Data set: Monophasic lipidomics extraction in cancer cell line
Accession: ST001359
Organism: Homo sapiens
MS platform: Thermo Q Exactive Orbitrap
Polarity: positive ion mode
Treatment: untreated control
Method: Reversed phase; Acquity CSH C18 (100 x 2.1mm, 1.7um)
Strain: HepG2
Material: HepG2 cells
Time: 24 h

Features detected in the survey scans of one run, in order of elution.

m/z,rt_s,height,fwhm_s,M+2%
649.520,475,3.4e6,6,-
734.628,475,2.2e6,9,-
748.551,475,1.9e6,10,-
734.615,475,1.8e6,7,-
732.048,476,3.1e6,11,-
812.514,476,3.1e6,4,-
830.568,476,1.6e6,5,-
853.514,476,7.4e5,6,-
536.503,477,2.1e6,5,-
599.504,477,1.7e6,5,-
800.542,477,1.6e6,12,-
518.494,477,1.0e6,4,-
702.507,477,7.8e5,4,-
749.532,479,4.7e6,5,-
727.573,479,1.1e6,3,-
771.512,479,9.6e5,6,-
682.561,480,3.9e6,6,-
520.509,480,6.9e5,4,-
864.641,481,4.9e6,5,-
758.031,481,3.9e6,9,-
630.553,481,3.4e6,9,-
758.457,481,2.9e6,5,-
878.529,481,2.8e6,6,-
854.578,481,1.5e6,5,-
845.674,481,1.3e6,5,-
868.591,481,1.2e6,6,-
891.588,481,1.1e6,7,-
802.607,481,1.1e6,5,-
834.523,482,3.8e6,5,-
758.682,482,3.7e6,17,-
816.589,482,2.2e6,6,-
796.524,482,2.2e6,14,-
769.562,482,1.4e6,6,-
889.702,482,1.2e6,7,-
859.686,482,1.0e6,3,-
871.630,482,8.7e5,7,-
911.562,482,8.2e5,5,-
591.535,482,5.4e5,5,-
549.488,483,3.6e6,6,7
712.488,483,3.1e6,5,-
759.095,483,1.1e6,4,-
549.461,483,1.0e6,7,-
860.540,484,9.4e5,5,-
653.551,484,7.7e5,6,-
850.556,485,1.8e6,9,-
690.542,486,5.9e6,4,-
807.569,486,3.9e6,10,-
785.648,486,2.8e6,14,-
842.566,486,2.0e6,5,-
784.013,486,1.9e6,7,-
827.631,486,1.8e6,4,-
785.173,486,1.7e6,4,-
785.685,486,1.6e6,16,-
904.541,486,8.4e5,5,-
846.602,487,4.4e6,6,-
918.608,487,2.4e6,9,-
785.706,487,8.3e5,7,-
575.504,488,5.1e6,6,-
750.528,488,5.0e6,7,-
731.606,488,3.2e6,10,-
803.623,488,1.3e6,13,-
575.479,488,1.2e6,7,-
793.587,488,1.0e6,6,-
576.480,488,8.7e5,7,-
822.536,488,7.8e5,17,-
749.614,488,6.7e5,5,-
738.505,489,4.9e6,6,-
816.551,489,4.8e6,10,-
885.543,489,1.2e6,4,-
884.617,489,1.2e6,4,-
716.020,489,5.4e5,4,-
512.504,490,3.4e6,4,-
775.635,490,1.2e6,5,-
853.640,491,3.3e6,6,-
818.606,491,3.1e6,5,-
767.614,491,2.8e6,4,-
867.655,491,1.6e6,5,-
804.489,491,1.5e6,4,-
765.980,491,1.1e6,5,-
777.544,492,1.4e6,9,-
868.594,492,1.0e6,7,-
678.507,493,2.0e6,6,-
913.584,493,1.3e6,5,-
692.558,495,5.6e6,6,-
653.552,495,1.7e6,5,-
904.541,495,1.4e6,6,-
746.034,495,1.3e6,7,-
768.586,495,1.3e6,5,-
823.541,495,6.7e5,11,-
341.305,495,2.5e5,11,-
748.529,496,5.1e6,5,-
743.609,496,2.9e6,7,-
866.531,496,2.4e6,5,-
871.687,496,7.4e5,10,-
877.575,496,6.9e5,13,-
877.698,496,6.0e5,6,-
591.535,496,5.7e5,9,-
579.535,496,4.9e5,3,-
520.509,496,4.5e5,7,-
738.506,497,5.2e6,6,-
